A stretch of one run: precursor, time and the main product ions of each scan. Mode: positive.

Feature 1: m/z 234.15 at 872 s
strong (>30%): 217.002
medium (5-30%): 114.029 147.942 160.077 176.066 188.080 191.977 216.056
weak (<5%): 191.106

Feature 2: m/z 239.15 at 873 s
strong (>30%): 182.068 194.962 196.906 206.957 220.978
medium (5-30%): 132.927 171.080 183.126 193.037 203.041

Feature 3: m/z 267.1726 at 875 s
strong (>30%): 154.863 210.918

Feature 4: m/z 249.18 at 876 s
strong (>30%): 231.063
medium (5-30%): 117.874 132.949 159.927 161.074 176.046 189.032 193.034 203.062 207.087

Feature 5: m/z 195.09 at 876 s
strong (>30%): 137.926 162.966 176.933
medium (5-30%): 88.915 132.941 135.002 148.975 153.046 167.011 177.885

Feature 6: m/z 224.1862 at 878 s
strong (>30%): 169.917 184.064 207.934
medium (5-30%): 165.964 194.038 197.926 209.208 210.982
weak (<5%): 190.956

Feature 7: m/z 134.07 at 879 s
strong (>30%): 101.873 116.036
medium (5-30%): 88.081 101.006

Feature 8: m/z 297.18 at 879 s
strong (>30%): 250.945 279.039 280.980
medium (5-30%): 237.045 241.023 261.114 265.146 269.066 279.911 282.152

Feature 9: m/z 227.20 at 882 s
strong (>30%): 169.937 195.925
medium (5-30%): 158.869 208.918
weak (<5%): 194.991

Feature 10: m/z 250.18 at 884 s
strong (>30%): 231.961 232.983
medium (5-30%): 161.125 190.104 192.144 203.990 205.984 214.064 215.103 222.147

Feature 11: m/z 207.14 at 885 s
strong (>30%): 132.938 150.876 174.990 188.921
medium (5-30%): 88.935 136.970 145.043 147.078 164.961 179.026

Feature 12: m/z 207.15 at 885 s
strong (>30%): 132.952 151.022 174.937 188.988
medium (5-30%): 88.919 136.912 144.971 147.044 164.991 179.021

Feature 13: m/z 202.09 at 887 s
strong (>30%): 145.975 169.984 184.025 185.010
medium (5-30%): 124.039 131.978 137.915 159.958 174.079
weak (<5%): 155.924

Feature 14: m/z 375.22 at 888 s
strong (>30%): 276.168 357.036
medium (5-30%): 255.093 256.237 261.135 310.976 316.122 331.175 343.104 346.821

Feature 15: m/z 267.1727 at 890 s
strong (>30%): 210.914
medium (5-30%): 98.940 221.150 225.015 249.026

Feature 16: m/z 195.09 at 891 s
strong (>30%): 137.990 162.907 176.984
medium (5-30%): 88.987 124.973 132.952 134.968 149.000 153.001 159.025

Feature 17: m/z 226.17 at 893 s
strong (>30%): 169.901 183.997 207.907
medium (5-30%): 142.066 179.833 190.900 198.065 209.062 211.023 212.040

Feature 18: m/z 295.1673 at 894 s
strong (>30%): 251.118 278.986 280.879
medium (5-30%): 213.003 241.008 253.137 261.175 265.247 269.116 280.024

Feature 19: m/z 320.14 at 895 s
strong (>30%): 302.054
medium (5-30%): 139.967 192.118 217.086 220.247 246.130 257.076 274.100 275.144 275.963

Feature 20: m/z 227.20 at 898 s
strong (>30%): 169.910 195.888
medium (5-30%): 184.966 208.963

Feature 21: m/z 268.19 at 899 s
strong (>30%): 116.021 133.076 217.948 235.912 250.080 250.965
medium (5-30%): 193.867 210.981 221.982 232.260

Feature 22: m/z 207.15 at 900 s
strong (>30%): 132.955 151.013 188.984
medium (5-30%): 88.972 119.031 137.020 147.038 148.986 174.853 179.040

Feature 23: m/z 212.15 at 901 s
strong (>30%): 169.948 194.024
medium (5-30%): 125.985 138.945 166.063 169.160 179.911 184.025 195.000 197.005

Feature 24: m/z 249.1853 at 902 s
strong (>30%): 231.987
medium (5-30%): 176.180 179.059 190.115 191.101 214.914 232.981
weak (<5%): 119.051 155.961 174.062

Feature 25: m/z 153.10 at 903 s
strong (>30%): 108.985 120.940 125.026 135.074
medium (5-30%): 84.046 94.877 106.918 110.931 124.009 138.105

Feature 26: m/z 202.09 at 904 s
strong (>30%): 145.899
medium (5-30%): 124.156 130.952 131.985 141.908 159.952 169.992 174.141 184.067 185.012

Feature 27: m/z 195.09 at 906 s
strong (>30%): 137.963 176.969
medium (5-30%): 88.924 106.949 123.986 134.954 149.102 153.033 162.977 179.787

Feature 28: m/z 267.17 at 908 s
strong (>30%): 210.969 249.000
medium (5-30%): 127.101 155.073 190.029 208.990 225.143 231.015 235.193 251.002

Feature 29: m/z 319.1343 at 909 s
strong (>30%): 140.003 274.102 302.172
medium (5-30%): 180.957 232.105 240.981 257.179 276.180 292.232 303.046

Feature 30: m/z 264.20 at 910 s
strong (>30%): 246.088 247.005
medium (5-30%): 190.918 222.012 228.931
weak (<5%): 248.981

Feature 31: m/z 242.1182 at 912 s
strong (>30%): 223.923
medium (5-30%): 186.006 199.883

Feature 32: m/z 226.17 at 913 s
strong (>30%): 170.003 184.009
medium (5-30%): 141.859 181.134 197.957 207.905 209.097 210.042
weak (<5%): 124.001

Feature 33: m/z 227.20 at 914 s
strong (>30%): 169.965 195.945
medium (5-30%): 195.019 208.964
weak (<5%): 157.017 185.014

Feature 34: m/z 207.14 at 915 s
strong (>30%): 145.030 150.870 189.028
medium (5-30%): 71.972 89.021 110.959 132.968 149.065 165.075 179.042

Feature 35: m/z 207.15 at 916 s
strong (>30%): 133.007 144.887 150.936 188.967
medium (5-30%): 71.961 88.900 136.992 165.010 174.847 179.027

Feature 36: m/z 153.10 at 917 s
strong (>30%): 120.861
medium (5-30%): 82.905 83.975 93.039 106.969 108.962 125.040 135.140
weak (<5%): 85.023 110.962

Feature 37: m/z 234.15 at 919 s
strong (>30%): 192.199 217.114
medium (5-30%): 148.009 175.099 176.145 177.948 188.063 191.098 206.044 216.017

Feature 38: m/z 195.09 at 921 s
strong (>30%): 137.951 176.996
medium (5-30%): 107.092 124.975 133.103 134.991 148.889 150.820 153.053 167.186

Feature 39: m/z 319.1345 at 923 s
strong (>30%): 139.943 302.071
medium (5-30%): 181.043 260.114 262.140 272.006 274.163 284.082 290.184 303.129

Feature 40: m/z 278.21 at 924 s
strong (>30%): 260.928
medium (5-30%): 201.093 209.940 260.130
weak (<5%): 249.047

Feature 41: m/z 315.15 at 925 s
strong (>30%): 153.994 169.956 268.995 297.108
medium (5-30%): 160.883 170.839 175.105 255.147 279.212 283.070

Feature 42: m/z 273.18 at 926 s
strong (>30%): 254.994
medium (5-30%): 198.988 215.085 217.067 227.067 240.945 245.068

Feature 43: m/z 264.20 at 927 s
strong (>30%): 231.735 235.133 245.999 247.058
medium (5-30%): 126.953 131.154 200.161 203.002 222.086 248.956

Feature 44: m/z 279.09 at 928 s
strong (>30%): 148.836 200.886 204.820 247.041
medium (5-30%): 222.997 251.107 260.953

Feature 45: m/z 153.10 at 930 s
strong (>30%): 83.973 124.978 134.946 135.898
medium (5-30%): 81.042 94.946 107.047 111.115 138.825

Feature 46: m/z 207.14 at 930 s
strong (>30%): 88.863 132.910 150.926 188.989
medium (5-30%): 71.919 136.872 144.991 148.855 165.063 174.997

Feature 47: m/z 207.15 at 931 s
strong (>30%): 133.026 150.910 165.055 188.925
medium (5-30%): 71.943 128.939 136.837 145.029 174.840 178.903

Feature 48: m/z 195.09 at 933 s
strong (>30%): 137.985 162.920 177.060
medium (5-30%): 88.912 132.873 135.133 137.092 148.966 150.968 166.923

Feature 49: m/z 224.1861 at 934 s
strong (>30%): 170.043 184.091 207.875
medium (5-30%): 142.022 180.065 198.029 209.070
weak (<5%): 162.876 166.896

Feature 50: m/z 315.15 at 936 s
strong (>30%): 153.966 169.955 268.996 297.078
medium (5-30%): 160.876 174.881 225.094 226.873 283.047 287.025

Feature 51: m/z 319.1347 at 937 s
strong (>30%): 139.904 260.173 274.099 276.072 285.051 302.127 303.093 315.971
medium (5-30%): 221.917 228.085

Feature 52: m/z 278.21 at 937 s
strong (>30%): 200.953 210.012 260.117 261.083
medium (5-30%): 187.928 191.102 236.150 241.849 249.293 250.158

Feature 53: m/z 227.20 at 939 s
strong (>30%): 169.981 195.960
medium (5-30%): 170.898 195.152 199.112 208.965
weak (<5%): 185.040

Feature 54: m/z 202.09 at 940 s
strong (>30%): 145.838 174.020
medium (5-30%): 124.021 141.963 155.964 159.982 169.993 184.040 185.056
weak (<5%): 138.994

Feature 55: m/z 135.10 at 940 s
strong (>30%): 102.932
medium (5-30%): 89.956 107.000 117.000
weak (<5%): 120.876

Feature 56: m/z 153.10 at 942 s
strong (>30%): 120.966
medium (5-30%): 82.980 83.935 92.857 95.050 111.064 125.051 135.015
weak (<5%): 107.031

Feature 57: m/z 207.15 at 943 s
strong (>30%): 133.031 150.973 188.981
medium (5-30%): 88.934 136.970 145.061 160.977 164.975 170.890 174.981

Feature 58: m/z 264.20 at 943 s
strong (>30%): 221.856 246.002 246.972
medium (5-30%): 191.002 200.089 207.091 227.777 229.026 231.856 249.121

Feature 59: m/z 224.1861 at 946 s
strong (>30%): 170.035 183.964 197.935 208.089
medium (5-30%): 68.909 82.897 97.061 141.908 156.062 209.157

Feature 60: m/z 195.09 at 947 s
strong (>30%): 137.980 162.823 176.931
medium (5-30%): 88.977 108.971 133.007 134.958 148.998 150.836 153.032

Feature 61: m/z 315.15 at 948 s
strong (>30%): 153.965 169.941 268.983 297.038
medium (5-30%): 225.114 227.066 271.083 273.209 283.155 286.992

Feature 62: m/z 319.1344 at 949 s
strong (>30%): 292.217 302.107
medium (5-30%): 139.835 237.081 245.990 247.916 256.190 262.142 274.182 303.253

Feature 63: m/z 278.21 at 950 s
strong (>30%): 200.917 209.973 260.059 261.043
medium (5-30%): 149.156 208.075 218.220 236.013 246.199 250.111

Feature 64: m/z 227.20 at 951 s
strong (>30%): 169.988 195.956
medium (5-30%): 170.842 184.950 194.985 209.003
weak (<5%): 157.061 191.015

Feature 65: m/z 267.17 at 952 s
strong (>30%): 211.090 249.068 250.878
medium (5-30%): 154.838 220.892 224.956 231.044 237.094 238.782 251.991

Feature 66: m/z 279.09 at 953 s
strong (>30%): 148.838 200.925 204.838 246.954
medium (5-30%): 261.010

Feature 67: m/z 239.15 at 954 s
strong (>30%): 182.018 195.114 206.891 220.986
medium (5-30%): 91.039 132.958 183.035 196.958 208.842 210.978

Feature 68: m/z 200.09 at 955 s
strong (>30%): 127.051 154.882 171.917 181.956 182.998
medium (5-30%): 111.013 112.032 158.017 167.842 170.947

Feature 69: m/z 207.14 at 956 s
strong (>30%): 132.948 144.954 151.047 164.839 189.064
medium (5-30%): 71.982 88.954 146.963 160.837 174.841

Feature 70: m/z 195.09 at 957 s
strong (>30%): 132.988 137.962 176.913
medium (5-30%): 88.916 96.857 135.041 139.076 148.944 166.867 177.884

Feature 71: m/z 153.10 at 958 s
strong (>30%): 120.843
medium (5-30%): 82.890 83.926 94.954 104.851 107.113 110.889 124.977 134.979

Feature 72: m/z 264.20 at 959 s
strong (>30%): 219.141 221.977 246.034 247.005 248.946
medium (5-30%): 191.087 208.081 228.925 231.798 236.100

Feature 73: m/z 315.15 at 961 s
strong (>30%): 153.989 169.897 297.086
medium (5-30%): 160.812 255.180 269.045 279.145 282.980 287.008 298.063

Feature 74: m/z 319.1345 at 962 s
strong (>30%): 273.975 302.043
medium (5-30%): 120.984 164.064 214.115 246.186 260.224 262.257 288.045 302.956

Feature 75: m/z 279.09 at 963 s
strong (>30%): 148.839 200.965 204.895 246.989
medium (5-30%): 223.081 261.161
weak (<5%): 232.987 243.068 251.056

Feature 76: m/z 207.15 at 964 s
strong (>30%): 71.927 88.899 132.938 150.971 188.972
medium (5-30%): 129.069 144.984 161.040 165.049 174.835

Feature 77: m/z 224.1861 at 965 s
strong (>30%): 169.983 184.125 207.951
medium (5-30%): 141.982 148.105 193.814 198.049 209.106 209.903
weak (<5%): 91.033

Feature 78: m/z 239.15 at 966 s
strong (>30%): 182.018 195.103 196.953 207.017 221.018
medium (5-30%): 90.946 170.955 183.113 192.977 202.997

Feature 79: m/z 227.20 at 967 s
strong (>30%): 169.956 195.928
medium (5-30%): 158.800 170.956 184.919 194.983 208.952
weak (<5%): 156.998 191.056

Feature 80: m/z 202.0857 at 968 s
strong (>30%): 145.985 160.072 184.904
medium (5-30%): 101.985 123.963 132.059 156.000 169.921 173.927 183.979

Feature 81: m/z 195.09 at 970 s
strong (>30%): 138.014 162.810 176.913
medium (5-30%): 88.915 132.905 135.148 148.810 150.949 153.047 166.976

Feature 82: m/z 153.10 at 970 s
strong (>30%): 82.978 95.074 134.943
medium (5-30%): 82.000 83.905 104.936 107.119 109.956 110.989 139.100

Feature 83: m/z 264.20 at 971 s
strong (>30%): 221.920 232.024 245.939
medium (5-30%): 155.955 190.923 199.820 219.005 236.016 247.084 248.914

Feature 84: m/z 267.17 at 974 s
strong (>30%): 211.074 249.107 250.906
medium (5-30%): 98.898 115.963 154.873 221.051 225.109 231.105 234.907

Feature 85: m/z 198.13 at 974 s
strong (>30%): 179.863
medium (5-30%): 113.955 124.105 124.984 127.830 135.963 151.052 152.117 165.856 170.084

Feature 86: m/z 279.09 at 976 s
strong (>30%): 148.902 200.952 204.756 246.969
medium (5-30%): 210.993 223.034 261.198

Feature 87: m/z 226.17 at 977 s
strong (>30%): 170.005 183.960 208.045
medium (5-30%): 148.030 166.047 198.036
weak (<5%): 123.002 193.938

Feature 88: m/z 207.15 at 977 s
strong (>30%): 89.020 132.929 150.950 188.959
medium (5-30%): 71.951 144.999 147.042 165.069 174.966 179.042

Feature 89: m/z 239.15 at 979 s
strong (>30%): 181.912 220.916
medium (5-30%): 90.989 171.029 183.039 193.078 195.050 197.075 202.974 206.886

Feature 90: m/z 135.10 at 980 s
strong (>30%): 102.884
medium (5-30%): 89.978 106.943
weak (<5%): 88.915

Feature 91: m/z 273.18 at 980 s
strong (>30%): 255.022
medium (5-30%): 164.004 189.132 200.783 204.907 227.170 240.910
weak (<5%): 199.150 216.974 245.004

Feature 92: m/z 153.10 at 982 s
strong (>30%): 120.835 135.016
medium (5-30%): 81.113 83.013 83.927 107.023 110.946 125.116
weak (<5%): 138.854

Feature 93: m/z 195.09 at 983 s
strong (>30%): 177.005
medium (5-30%): 88.949 132.905 134.911 137.954 148.913 150.883 152.920 166.967 178.079

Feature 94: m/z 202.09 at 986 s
strong (>30%): 145.885 169.933 183.912 184.959
medium (5-30%): 102.016 123.920 132.077 156.838 160.101 173.918

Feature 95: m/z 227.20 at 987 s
strong (>30%): 169.932 195.960
medium (5-30%): 158.899 170.970 184.971 190.997 194.875 209.010

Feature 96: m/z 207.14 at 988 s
strong (>30%): 132.910 150.912 189.005
medium (5-30%): 71.963 88.886 144.881 149.088 164.966 174.815 179.006

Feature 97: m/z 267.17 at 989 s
strong (>30%): 211.045 225.020 249.191 250.899
medium (5-30%): 98.916 189.942 197.056 209.139 221.112 222.840

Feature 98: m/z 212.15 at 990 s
strong (>30%): 170.053 194.035 195.082
medium (5-30%): 82.974 126.017 162.950 179.963 184.037
weak (<5%): 71.965

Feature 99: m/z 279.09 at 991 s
strong (>30%): 148.814 200.891 204.792 246.951
medium (5-30%): 203.915 261.065

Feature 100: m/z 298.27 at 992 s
strong (>30%): 252.048 263.049 279.926
medium (5-30%): 131.116 144.124 219.897 262.104 266.003 281.076 282.085

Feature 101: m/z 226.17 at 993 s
strong (>30%): 170.052 183.854
medium (5-30%): 141.894 165.939 193.922 197.997 208.038 209.044 210.964

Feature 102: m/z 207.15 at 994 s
strong (>30%): 88.884 132.921 150.937 188.885
medium (5-30%): 71.936 145.061 148.963 160.961 165.076 174.839

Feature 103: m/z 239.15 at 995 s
strong (>30%): 182.087 206.900 221.025
medium (5-30%): 133.070 157.077 170.883 182.994 195.087 197.089 208.937

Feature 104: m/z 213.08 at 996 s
strong (>30%): 77.982 141.022 171.013 177.070 185.066 195.000
medium (5-30%): 71.963 87.905 125.059 180.973

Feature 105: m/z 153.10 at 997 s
strong (>30%): 120.852
medium (5-30%): 82.916 94.965 104.914 106.856 124.845 135.070 135.845
weak (<5%): 108.877 111.124

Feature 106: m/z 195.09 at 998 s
strong (>30%): 137.972 162.868 176.920
medium (5-30%): 88.949 132.926 134.976 148.969 165.096 166.941 178.020

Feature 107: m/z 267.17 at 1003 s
strong (>30%): 211.032 225.075 249.201 250.894
medium (5-30%): 98.910 154.954 190.017 197.146 231.144 250.084

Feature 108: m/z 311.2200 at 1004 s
strong (>30%): 295.031
medium (5-30%): 144.968 148.971 207.081 225.109 253.006 267.139 269.028 281.061 296.015

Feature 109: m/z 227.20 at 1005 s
strong (>30%): 169.895 195.891
medium (5-30%): 170.946 185.032 194.925 208.941
weak (<5%): 183.969

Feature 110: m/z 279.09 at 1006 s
strong (>30%): 148.858 200.950 204.812 246.917
medium (5-30%): 261.144
weak (<5%): 186.011 218.994

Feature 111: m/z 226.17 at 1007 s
strong (>30%): 170.034 184.003
medium (5-30%): 142.025 147.900 166.187 168.119 180.067 197.960 207.972 209.038

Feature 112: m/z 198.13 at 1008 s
strong (>30%): 179.861
medium (5-30%): 113.934 125.019 128.076 135.992 141.986 162.890 166.055 170.002 181.055

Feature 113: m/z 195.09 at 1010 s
strong (>30%): 137.936 177.046
medium (5-30%): 88.939 96.954 126.864 133.162 149.029 153.003 167.014 177.959

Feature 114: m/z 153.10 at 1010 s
strong (>30%): 83.922 93.008 95.040 107.001 110.841 134.897 138.944
medium (5-30%): 91.000 96.871 108.965

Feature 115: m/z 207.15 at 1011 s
strong (>30%): 132.967 144.962 150.893 164.921 174.884 188.934
medium (5-30%): 147.069 148.884 179.023 190.938

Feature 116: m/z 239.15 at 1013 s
strong (>30%): 181.892 195.019 206.970 221.005
medium (5-30%): 132.881 170.900 183.144 196.882 203.100 208.908

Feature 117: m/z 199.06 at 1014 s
strong (>30%): 71.907 110.920 124.889 126.048 166.932 180.932
medium (5-30%): 68.980 139.099 142.925 170.788

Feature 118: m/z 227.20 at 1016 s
strong (>30%): 169.956 195.940
medium (5-30%): 158.914 194.992 208.935

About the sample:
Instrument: LTQ Orbitrap XL
Preparation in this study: LC-HRMS/MS on LTQ Orbitrap XL, positive electrospray ionization mode.
Study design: Non-target screening of polar organic contaminants in Swiss wastewater effluent using high resolution MS/MS.
Material: wastewater effluent
Method: positive mode, LTQ Orbitrap XL
Dataset: Characterising Swiss Wastewater with HR-MS/MS 2014
